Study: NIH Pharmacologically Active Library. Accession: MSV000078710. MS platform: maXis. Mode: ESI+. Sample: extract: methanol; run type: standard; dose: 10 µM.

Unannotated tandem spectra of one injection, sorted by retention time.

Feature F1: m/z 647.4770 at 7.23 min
strong (>30%): 647.4689
medium (5-30%): 79.9353 157.0881 203.0280 242.9279 254.8778 291.2112 322.1732 323.1707 357.1360 362.9214 392.8494 471.5007 496.2786 504.4211 518.2554 528.0701 553.3558 561.3975 591.3617 601.4130 603.4012 606.3381 606.9901 643.5856 645.3236 645.3826 645.4349

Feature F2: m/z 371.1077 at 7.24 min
strong (>30%): 133.0692 133.1059 140.1425 155.0840 158.9821 171.1022 174.9163 199.8501 208.1675 222.0249 235.0760 238.1558 250.9719 253.1649 266.9893 269.2102 280.1410 282.0530 283.1571 365.7592 368.3139 368.4111 368.4382 369.2672 369.4251
medium (5-30%): 207.8833 283.2676 324.3309

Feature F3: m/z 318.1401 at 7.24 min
strong (>30%): 114.0120 133.0999 141.0221 142.0285 143.0168 161.0988
medium (5-30%): 86.0721 94.0695 103.0556 105.0778 106.0512 106.9529 116.0083 116.8606 117.0737 119.0698 120.0811 134.1113 136.9659 141.0511 142.8723 146.0755 148.1127 162.0965 184.8886 195.8859 219.1959 248.1266

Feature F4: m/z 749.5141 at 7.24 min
strong (>30%): 139.0444 201.1267 226.9541 315.1352 370.2990 383.2733 418.2167 469.7693 495.3024 499.0802 680.4570 685.4280 686.4420 691.4601 710.3644 749.5104
medium (5-30%): 200.1231 285.9038 383.1312 397.2324 483.7753 509.7005 522.0183 607.3873 617.5090 688.4451 747.3857 747.9299

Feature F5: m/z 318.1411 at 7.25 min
strong (>30%): 48.0081 88.0162 105.0692 108.0795 114.0122 116.0155 123.0662 129.0703 131.0860 133.1026 136.0519 141.0211 141.0675 142.0249 143.0226 143.0744 144.0235 161.0946 180.9424 184.8884 211.1442 221.1211 223.1411 239.1672 301.1194
medium (5-30%): 135.1040 179.1238 218.1597

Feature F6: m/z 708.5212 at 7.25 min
strong (>30%): 383.1378 495.2534 496.2729 551.3289 607.3881 664.4547 665.4689 705.4706 706.4673
medium (5-30%): 251.0536 298.0776 327.0722 359.8715 439.2036 440.2046 455.2293 512.4491 516.8151 548.9631 552.3244 553.3231 607.5191 608.3724 612.8484 663.4496 669.4769 687.1447 705.5684

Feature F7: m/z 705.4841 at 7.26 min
strong (>30%): 383.1320 439.2000 440.2019 495.2651 551.3266 607.3945 663.4479 705.4737
medium (5-30%): 110.9160 272.1570 328.0726 328.3178 378.8420 393.2239 469.3203 487.6787 551.2831 562.3430 609.3994 619.4239 636.5858 647.5040 660.4827 671.4070 671.4792 686.4823 701.9464 703.4512

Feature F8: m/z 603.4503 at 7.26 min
strong (>30%): 105.0838 107.0866 115.0731 158.9619 184.8857 186.9482 218.9747 222.9450 265.1370 265.9576 291.1939 303.1952 386.2576 387.2753 401.2645 447.2979 456.7296 460.2027 483.3765 517.3531 518.3909 532.5933 534.5793 561.3571 561.3995 563.3110 590.4951 595.5405

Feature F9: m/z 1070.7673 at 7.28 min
strong (>30%): 250.1744 685.4359 686.4369
medium (5-30%): 136.0704 150.0859 164.1036 220.1753 221.1711 236.1497 251.1772 266.1725 294.1689 331.0822 362.2910 405.2065 406.2703 406.3194 407.4435 408.2903 409.3057 409.3701 480.7457 591.7820 685.6010 687.2853 687.4388 688.4608 698.1967

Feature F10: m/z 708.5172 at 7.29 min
strong (>30%): 123.0462 182.0712 327.0759 383.1378 392.2495 439.1965 447.3061 495.2664 551.3232 567.9589 607.3885 608.3815 609.3967 663.4344 705.4761 706.4897
medium (5-30%): 249.0331 311.2814 327.2223 337.0480 346.1483 438.5352 440.2176 496.2633 548.0958 608.4365 665.4429 669.4404

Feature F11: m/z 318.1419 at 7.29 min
strong (>30%): 114.0118 141.0201
medium (5-30%): 50.9363 51.0743 52.0000 65.0720 90.0008 116.0061 121.0640 121.1002 128.0628 133.1067 134.1039 142.0267 143.0198 144.0272 144.0879 146.0753 148.1149 149.1170 150.1273 161.0665 161.0956 163.0961 164.0915 178.1220 279.1588 316.1531

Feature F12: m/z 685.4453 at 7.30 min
strong (>30%): 685.4352
weak (<5%): 109.0834 147.1140 315.8917 328.2856 348.7047 352.1585 355.2540 360.9486 382.9130 383.1428 384.1577 417.2282 475.2047 492.6008 497.2794 536.8416 552.3343 565.2167 602.1013 607.0488 621.7551 643.5350 666.1370 667.8229 670.2682 681.6417 683.8727

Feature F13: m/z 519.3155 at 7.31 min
strong (>30%): 109.1042 121.0696 137.0963 147.1189 155.0716 162.1294 177.8901 183.0044 193.1545 220.8698 221.0680 243.0675 243.1400 252.1398 254.2490 338.2626 413.0918 499.3336 516.3906 517.3356 517.3844 517.4590
medium (5-30%): 245.0668 258.0811 326.0069 445.1708 474.1361 515.4093

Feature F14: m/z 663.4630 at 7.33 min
strong (>30%): 383.1400 439.2016 440.2068 495.2657 551.3273
medium (5-30%): 129.0705 147.1178 215.0288 251.0496 291.2282 299.0581 307.1054 327.0794 328.0803 331.2349 384.1445 385.1398 391.3401 449.3465 475.0469 496.2723 497.2688 552.3277 553.3282 607.3870 608.3862 661.4360 661.4778

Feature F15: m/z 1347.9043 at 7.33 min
strong (>30%): 685.4346 686.4387
medium (5-30%): 687.4508
weak (<5%): 688.4451

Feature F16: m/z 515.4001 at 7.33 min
strong (>30%): 166.1146 173.0839 202.1102 222.0042 238.1160 241.1136 246.0649 246.9368 258.2443 261.1823 262.1320 268.1598 312.1358 313.2902 330.1166 362.1750 392.8890 398.1335 401.2929 425.4110 426.7955 428.1205 460.4254 466.3592 469.3468 486.3924 512.4318 513.4504

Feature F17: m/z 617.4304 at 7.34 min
strong (>30%): 191.1186 192.1049 196.9403 234.0975 271.2387 316.2315 340.1505 343.1045 412.8939 418.2454 439.8289 459.1451 469.3036 493.6928 496.2989 497.3035 507.3743 529.3745 530.2311 531.0518 532.2556 543.3173 545.3929 553.3091 571.4039 580.4407 614.3726 615.4028

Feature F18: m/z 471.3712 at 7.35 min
strong (>30%): 250.0615 306.1265 362.1860
medium (5-30%): 45.9039 133.1038 147.1214 149.8815 153.1889 158.9697 164.1658 174.0354 175.0297 176.2087 215.0202 230.1074 233.0209 236.2158 236.7453 240.2276 244.1768 251.0502 286.3378 305.2717 307.1237 307.1333 363.1865 367.2303 418.2497

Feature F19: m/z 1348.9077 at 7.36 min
strong (>30%): 685.4351 686.4407
medium (5-30%): 685.1805 687.4424 688.4416
weak (<5%): 194.8068 240.0641 269.9817 301.2029 321.9663 384.1451 460.1652 497.3038 551.0272 599.2825 621.5866 664.4731 665.4525 674.6456 684.8959 685.6026 686.3063 688.4839 703.4386 704.3702 745.7387 863.7099 948.9246

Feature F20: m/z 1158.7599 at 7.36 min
strong (>30%): 496.2971 497.2945 685.4332 686.4379
medium (5-30%): 213.1012 438.0529 498.3006 687.4351
weak (<5%): 206.1453 246.9776 285.8497 303.8338 327.0287 419.2423 444.0508 448.8744 479.5737 486.4497 500.3887 501.1815 520.8235 592.3693 656.9185 685.7225 686.7496 689.4435 704.3226 704.4547

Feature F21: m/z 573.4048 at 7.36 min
strong (>30%): 113.9615 121.0720 122.1122 131.0042 187.8394 214.1601 233.2793 266.1950 274.0289 285.3015 299.8228 305.2474 311.2927 329.1628 351.3265 362.2055 418.2334 426.3190 439.1366 480.8777 487.3325 496.2947 514.2042 527.5447 533.6972 552.4998 571.2568 571.5247

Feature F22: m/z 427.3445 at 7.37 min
strong (>30%): 427.3387
medium (5-30%): 84.9239 107.0847 116.0511 131.0703 134.0077 137.0988 156.9112 159.1229 173.1574 184.8834 189.1620 194.9986 199.1279 203.1133 253.2158 274.1838 295.1372 296.8630 341.2014 342.1874 348.1777 354.6808 365.1014 368.2532 424.2914 425.3334 425.3867

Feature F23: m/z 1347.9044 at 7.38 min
strong (>30%): 685.4357 686.4372
medium (5-30%): 687.4393
weak (<5%): 112.0847 133.0257 141.0631 387.0489 402.2147 496.2614 546.8864 608.3741 611.1117 619.8066 663.4643 664.4492 670.1970 670.7897 678.8188 682.2404 684.2485 684.3694 685.0817 685.6340 741.8903 821.6927 862.6634 864.4940 1117.6572

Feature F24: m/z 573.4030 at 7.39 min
strong (>30%): 106.9489 131.0749 137.1245 140.0697 172.9610 182.0770 236.9781 303.1681 311.1031 317.8087 320.9423 321.1384 324.8692 334.8637 399.2346 443.3927 486.3138 487.3238 521.1962 528.3359 530.2957 534.0146 535.1880 550.2707 553.5717 570.8336 571.2997 571.4996

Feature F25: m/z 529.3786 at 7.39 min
strong (>30%): 145.0982 179.0895 184.8847 207.1008 213.1332 213.1738 217.9926 233.1850 237.8828 244.8552 246.1462 266.1561 276.8001 286.2334 321.2025 331.8838 338.7353 338.8965 343.2595 346.7900 377.2252 409.3952 418.7464 468.3687 483.3692 491.2947 496.8245 525.8912

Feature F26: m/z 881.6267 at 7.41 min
strong (>30%): 164.0918 187.0955 203.1104 216.0574 217.1096 220.0898 220.1784 222.1348 301.2063 302.8250 353.7218 371.3034 385.2458 443.1957 445.2049 458.8340 537.3818 568.3588 579.7124 581.2612 624.6818 631.4203 685.4416 703.4460 722.4654 814.5141 837.8425 878.6602

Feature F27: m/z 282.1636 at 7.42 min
strong (>30%): 105.0694 128.0663 183.0691 226.0933
medium (5-30%): 54.0098 69.0254 92.0728 103.0517 105.0425 106.0390 108.0529 118.0644 119.0886 133.0625 147.0832 152.0604 153.0683 156.0896 168.0674 170.0678 170.0938 185.1054 206.0911 211.8451 220.1254 224.1485 240.0766 255.1610

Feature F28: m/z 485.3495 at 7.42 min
strong (>30%): 485.3449
medium (5-30%): 112.1058 141.0844 145.1079 184.8846 196.1007 197.0076 213.1710 224.1417 226.9514 245.8030 259.1697 272.8870 286.8332 309.1964 311.1559 318.8848 333.1687 360.2386 367.2114 382.8824 399.2705 400.2335 441.3417 458.8683 483.4389 483.7934

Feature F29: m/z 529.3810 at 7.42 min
strong (>30%): 105.0188 109.0981 111.0714 140.1404 167.0832 184.8943 185.8915 186.8914 223.1387 288.1662 303.2410 311.2752 342.2722 357.1139 360.1140 363.3391 376.7307 404.1650 470.4128 475.4205 482.3542 483.4783 526.2886 526.4210 526.8457 527.2981 527.4261 527.7918

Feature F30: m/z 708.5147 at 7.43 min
strong (>30%): 122.0551 135.0049 188.0796 292.0851 329.0186 353.0822 367.2381 383.1395 385.1328 437.3036 439.2025 440.2106 449.3090 495.2661 503.3361 534.2310 540.3297 551.3259 552.3166 607.3878 608.3806 623.3795 637.1749 663.4312 669.2112 705.2000 705.4954 706.4757

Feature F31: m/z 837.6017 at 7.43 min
strong (>30%): 173.0795 175.1327 837.5948
medium (5-30%): 60.9726 109.1023 156.1021 171.1030 174.1357 179.0949 179.1136 184.8889 195.8750 216.9156 226.9514 294.9356 297.9202 314.3024 315.2911 427.7381 450.2249 482.3280 685.4097 686.4213 749.5103 759.5366 765.9954 770.9609 827.5454

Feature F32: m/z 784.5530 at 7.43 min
strong (>30%): 93.0590 100.1151 106.0616 122.0961 237.1344 243.9312 266.1237 371.1808 410.2899 495.2702 505.3385 752.6193
medium (5-30%): 124.0931 128.1272 183.2094 355.0033 360.2953 388.8523 421.2673 452.3008 551.3290 563.4209 569.8831 610.7969 685.4343 781.6300 782.4648 782.5574

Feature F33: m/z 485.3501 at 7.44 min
strong (>30%): 108.0549 121.0632 173.1232 177.0418 186.0841 215.0376 221.0889 245.1480 247.1996 259.2400 262.8867 266.1560 296.8115 302.8042 305.0491 312.1605 323.1602 347.1941 361.4179 377.2174 425.3373 427.2892 465.3112 469.3728 482.2665 482.3233 483.2285 483.2592

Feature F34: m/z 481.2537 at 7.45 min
strong (>30%): 93.0685 103.8715 161.0441 170.0963 174.0935 211.0954 213.0692 219.1784 225.0334 239.0198 246.1275 274.2925 275.0742 287.8350 290.0848 382.2242 392.3410 439.2783 443.1369 465.3970 466.3421 478.3452 479.3182 481.2525
medium (5-30%): 132.8903 203.7633 270.2236 441.2954

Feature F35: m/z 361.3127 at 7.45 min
strong (>30%): 93.0704 149.0225 158.0326 167.0317 185.1243 196.0783 231.1743 265.0997 274.1969 289.1432 293.1573
medium (5-30%): 79.9798 149.1319 158.1101 197.0773 223.0701 245.1418 264.1758 313.1987 316.2104

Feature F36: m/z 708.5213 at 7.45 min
strong (>30%): 129.9902 219.1754 279.1261 447.2776 495.2642 551.3265 552.3322 663.4552 664.4487
medium (5-30%): 117.0889 123.9378 230.1134 335.8987 359.0608 361.0662 368.1957 378.9554 404.2048 415.1172 438.9655 440.1996 496.2470 603.2010 607.3770 665.4957 667.2527 705.5431 706.9604

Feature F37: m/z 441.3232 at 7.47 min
strong (>30%): 103.9586 165.0925 168.8886 175.0136 178.9830 184.8856 186.1327 211.0719 217.1966 232.1616 271.1303 301.0509 301.1023 303.1260 304.3053 337.1542 350.1332 352.6552 352.6876 353.1750 353.6688 356.2374 397.2599 398.2641 399.2418 418.1676 434.8215 435.1743

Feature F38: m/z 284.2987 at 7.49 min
strong (>30%): 58.0509 96.9207 100.0762 102.0920 107.0866 113.8572 115.0560 121.1024 128.9618 130.1250 131.0837 135.1180 144.1406 156.9259 158.0924 158.1651 171.1107 184.1139 194.0905 196.1003 202.8747 210.1288 214.2209 224.1465 228.8920 256.1566 268.2117 282.2205

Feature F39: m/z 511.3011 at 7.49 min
strong (>30%): 111.1174 119.0893 122.1010 131.0792 147.0874 149.1317 155.0561 184.9507 191.0469 229.1475 230.1523 256.2808 275.1178 276.1136 315.6688 315.8208 357.3163 380.9136 383.3647 415.8023 461.3521 475.2156 493.3430 506.2596 508.3530 508.5370 509.3318 509.3677

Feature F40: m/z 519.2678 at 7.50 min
strong (>30%): 91.0462 153.0729 211.9664 214.0782 251.0443 251.1425 257.0333 258.9994 273.1002 283.2306 290.1692 307.1075 309.7105 348.7232 363.1487 364.0291 375.0977 398.3873 426.2156 438.0980 452.3507 454.4146 462.2502 484.0946 503.2272 516.4592 517.3358 517.4489

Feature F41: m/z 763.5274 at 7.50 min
strong (>30%): 520.2506 685.4400 763.5209
medium (5-30%): 135.1735 159.0724 176.9886 269.9649 292.2104 294.1631 304.1143 308.0979 363.7862 373.8691 377.3213 409.2577 420.2255 453.0833 503.1788 537.2657 547.3835 551.3377 605.8624 676.8848 684.7107 686.4450 696.1373 733.7367 760.1661

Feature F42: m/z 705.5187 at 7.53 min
strong (>30%): 94.0714 117.0974 120.0622 128.9528 155.0666 175.1292 220.8431 262.0448 264.8747 300.7985 306.9113 309.1294 427.2188 439.1860 441.2238 495.2717 496.2961 519.2584 535.2563 551.3347 559.9106 572.3935 600.4174 607.3860 607.4312 622.4097 628.1030 664.6378

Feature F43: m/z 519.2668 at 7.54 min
strong (>30%): 479.2693 519.2619
medium (5-30%): 251.0446 251.1455 307.1122 363.1673 462.7173 480.2701 480.3322 497.4944 517.3734
weak (<5%): 140.9614 145.1102 261.1727 308.1192 346.1601 378.3391 378.9240 381.1938 401.2275 419.1414 453.6941 479.0332 482.2752 511.3601 516.3997 517.2291 517.3527

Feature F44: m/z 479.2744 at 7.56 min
strong (>30%): 479.2708
medium (5-30%): 251.0479 252.0536 253.0519 308.1158 477.3286
weak (<5%): 106.0657 148.1299 151.1268 168.1681 175.0140 193.0856 253.1304 254.0431 261.8907 270.0766 270.2304 273.2060 280.9681 313.0827 333.4085 353.1495 357.1628 363.1616 364.1758 400.8867 435.4534 477.2687

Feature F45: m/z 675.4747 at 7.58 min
strong (>30%): 185.8942 193.0165 197.9781 204.9441 217.0944 247.1998 255.1546 385.2421 423.9472 436.6961 439.2011 444.6888 455.1710 483.8372 495.2712 503.2915 511.2345 517.1829 519.2616 551.3405 583.3699 589.4184 605.0653 607.4094 633.3976 647.4750 658.5726 672.4271

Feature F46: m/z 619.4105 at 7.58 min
strong (>30%): 161.1079
medium (5-30%): 119.0026 123.0752 130.0663 134.0999 161.1511 162.1110 236.2280 266.1755 419.2556 430.4713 463.3942 468.7823 517.2551 617.4514
weak (<5%): 91.8743 92.1091 131.0725 145.0815 188.0468 271.9244 355.9600 359.1476 497.2738 518.9402 519.0446 535.5380 604.5511

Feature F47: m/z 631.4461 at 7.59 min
strong (>30%): 631.4413
medium (5-30%): 107.8688 115.0519 184.8861 223.0562 234.1403 251.0510 265.1926 267.0237 286.2166 328.1201 347.3054 353.2704 356.9671 363.2820 373.2311 389.0013 438.2195 586.4661 589.1766 590.4478 612.4752 628.3733 628.5529 628.5878 629.0969 629.3947 629.5413

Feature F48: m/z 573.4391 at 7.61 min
strong (>30%): 443.3001 573.4326
medium (5-30%): 121.1003 184.8798 187.0736 211.1039 232.8810 234.2315 253.0477 255.1416 263.2287 272.1606 284.8107 300.0984 361.3156 385.2573 421.3240 447.1763 483.2677 489.2892 497.2707 510.1532 520.2374 531.3407 533.3658 552.8409 569.3647 570.4718

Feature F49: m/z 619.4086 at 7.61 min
strong (>30%): 118.0621 128.0009 130.0691 161.1072 162.1146 185.0159 234.2010 242.0818 331.2023 407.0666 419.2268 575.4120 575.5361 601.4619
medium (5-30%): 101.0611 179.1799 185.1350 198.8919 202.8607 268.8609 310.3380 444.7680 449.2958 460.2374 472.4044 586.3583 617.4509 619.4176

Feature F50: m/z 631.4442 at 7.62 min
strong (>30%): 160.0832 239.0659 408.7549 628.3928 631.4380
medium (5-30%): 128.9506 156.9485 175.0217 189.1345 200.9913 224.0670 265.1989 269.1253 281.0412 291.1874 293.1640 312.2975 329.1770 385.2769 407.1831 517.2909 569.4027 572.4557 591.4634 593.3914 593.4787 595.5411 629.4016

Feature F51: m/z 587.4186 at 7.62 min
strong (>30%): 587.4160
medium (5-30%): 67.0406 129.0772 131.0770 158.1751 158.9646 231.1500 244.1082 249.1403 268.8152 305.0872 310.3065 447.1721 447.3114 448.0648 471.3322 519.2617 520.2676 521.2593 541.4142 544.5240 548.4022 548.9264 553.3231 584.9374 585.3226 585.3707 585.4667
